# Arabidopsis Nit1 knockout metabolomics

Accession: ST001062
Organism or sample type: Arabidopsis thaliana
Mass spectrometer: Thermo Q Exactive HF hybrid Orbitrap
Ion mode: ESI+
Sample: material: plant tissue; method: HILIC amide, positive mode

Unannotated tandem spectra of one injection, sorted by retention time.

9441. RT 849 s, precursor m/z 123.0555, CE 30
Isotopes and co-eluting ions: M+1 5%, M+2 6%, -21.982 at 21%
# Product m/z,Intensity
80.0497,10.7
123.0555,100.0

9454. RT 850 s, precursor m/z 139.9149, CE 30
# Product m/z,Intensity
57.5170,65.9
59.1262,60.4
64.1450,65.1
68.7709,54.2
74.3084,57.5
81.2497,62.6
93.3603,53.1
116.9722,100.0
129.1903,59.7

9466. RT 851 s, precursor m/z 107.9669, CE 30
# Product m/z,Intensity
62.9872,87.2
65.0296,86.5
80.0497,100.0

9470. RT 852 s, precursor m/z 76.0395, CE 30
# Product m/z,Intensity
52.6979,47.4
76.0393,100.0

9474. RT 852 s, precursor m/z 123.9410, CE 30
# Product m/z,Intensity
96.0444,100.0

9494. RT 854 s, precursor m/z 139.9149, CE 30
# Product m/z,Intensity
54.8365,100.0
59.2476,81.9
70.2174,69.8
132.2685,74.0

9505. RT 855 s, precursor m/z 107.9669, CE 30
# Product m/z,Intensity
56.9549,100.0
100.9371,90.6

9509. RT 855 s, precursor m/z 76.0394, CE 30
# Product m/z,Intensity
76.0397,100.0

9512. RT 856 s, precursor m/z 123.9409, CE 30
# Product m/z,Intensity
79.0548,92.7
96.0442,100.0

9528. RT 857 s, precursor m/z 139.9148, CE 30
# Product m/z,Intensity
53.1126,89.0
71.5136,81.8
96.9561,100.0
110.8911,81.4
115.9118,84.9

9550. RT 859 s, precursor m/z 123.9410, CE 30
# Product m/z,Intensity
83.0607,100.0
94.9941,94.5

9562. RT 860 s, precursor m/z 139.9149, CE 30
# Product m/z,Intensity
66.7110,57.7
116.9718,100.0

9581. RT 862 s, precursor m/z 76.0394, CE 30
# Product m/z,Intensity
51.8585,60.1
76.0395,100.0

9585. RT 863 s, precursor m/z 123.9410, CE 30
# Product m/z,Intensity
61.0840,80.4
66.0728,84.1
96.0444,99.9
116.9424,100.0

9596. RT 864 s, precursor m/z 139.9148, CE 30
# Product m/z,Intensity
50.6320,74.1
68.5420,72.4
72.7837,67.7
105.6139,70.1
110.2740,85.0
116.9721,100.0
123.3048,79.2

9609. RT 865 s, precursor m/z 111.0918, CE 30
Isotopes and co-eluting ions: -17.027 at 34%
# Product m/z,Intensity
70.0653,25.9
111.0918,100.0

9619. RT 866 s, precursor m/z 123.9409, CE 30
# Product m/z,Intensity
80.9882,74.3
96.0449,100.0
115.8422,83.5

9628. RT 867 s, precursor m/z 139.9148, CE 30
# Product m/z,Intensity
52.5265,50.6
116.9723,100.0
123.1577,61.8

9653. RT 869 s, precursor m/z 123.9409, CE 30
# Product m/z,Intensity
124.0395,100.0
124.0768,10.6
124.0866,68.2
124.1122,12.6

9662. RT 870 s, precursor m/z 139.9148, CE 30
# Product m/z,Intensity
58.2190,68.0
65.8509,90.5
78.0119,74.0
83.4031,79.6
92.6505,70.8
116.9712,100.0
121.3000,79.2

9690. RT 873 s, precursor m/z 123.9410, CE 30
# Product m/z,Intensity
80.0501,100.0

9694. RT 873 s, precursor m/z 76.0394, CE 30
# Product m/z,Intensity
76.0396,100.0

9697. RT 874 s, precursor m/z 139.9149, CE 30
# Product m/z,Intensity
56.5224,73.8
61.7029,75.2
116.9721,100.0
121.9761,70.7
123.8886,87.2

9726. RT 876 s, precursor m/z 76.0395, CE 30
# Product m/z,Intensity
70.0401,50.0
76.0394,100.0

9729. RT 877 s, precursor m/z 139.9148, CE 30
# Product m/z,Intensity
58.0990,55.5
69.4937,54.9
83.6595,55.6
116.9723,100.0

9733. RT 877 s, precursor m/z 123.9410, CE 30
# Product m/z,Intensity
83.0606,100.0

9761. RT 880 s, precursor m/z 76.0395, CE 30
# Product m/z,Intensity
69.1708,67.1
76.0395,100.0

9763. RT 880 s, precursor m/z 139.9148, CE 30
# Product m/z,Intensity
72.0570,50.0
91.3062,52.3
116.2274,48.3
116.9718,100.0
125.2596,48.5

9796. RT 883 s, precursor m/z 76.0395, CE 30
# Product m/z,Intensity
59.6184,70.6
76.0393,100.0

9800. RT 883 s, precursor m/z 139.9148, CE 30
# Product m/z,Intensity
50.4982,87.7
80.3949,87.1
101.2536,98.9
133.8470,100.0

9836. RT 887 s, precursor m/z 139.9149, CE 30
# Product m/z,Intensity
67.4663,56.9
75.3929,51.1
80.1757,52.0
107.1494,58.4
116.9722,100.0
123.4915,52.3

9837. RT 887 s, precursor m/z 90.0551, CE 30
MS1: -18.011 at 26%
# Product m/z,Intensity
72.0809,100.0
90.0552,22.5

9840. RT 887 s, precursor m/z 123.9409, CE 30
# Product m/z,Intensity
79.0545,100.0
96.0444,97.0

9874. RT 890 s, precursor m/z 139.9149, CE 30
# Product m/z,Intensity
50.9732,52.6
116.9724,100.0

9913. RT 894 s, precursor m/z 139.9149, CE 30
# Product m/z,Intensity
54.1908,83.3
75.5211,88.5
86.0498,96.8
90.8286,100.0
101.3629,93.9
121.7189,98.7

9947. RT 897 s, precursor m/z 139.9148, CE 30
# Product m/z,Intensity
53.5723,83.1
56.6355,82.1
58.7014,94.7
64.3339,77.8
73.7110,100.0
82.2254,69.8
94.0192,87.8
112.5727,97.0

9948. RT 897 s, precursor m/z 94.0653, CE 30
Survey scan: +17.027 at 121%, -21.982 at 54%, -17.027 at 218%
# Product m/z,Intensity
53.0390,3.3
94.0653,100.0

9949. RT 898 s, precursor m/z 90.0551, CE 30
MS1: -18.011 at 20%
# Product m/z,Intensity
72.0808,100.0

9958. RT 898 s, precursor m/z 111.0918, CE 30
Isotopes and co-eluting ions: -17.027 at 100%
# Product m/z,Intensity
70.0653,29.7
111.0918,100.0
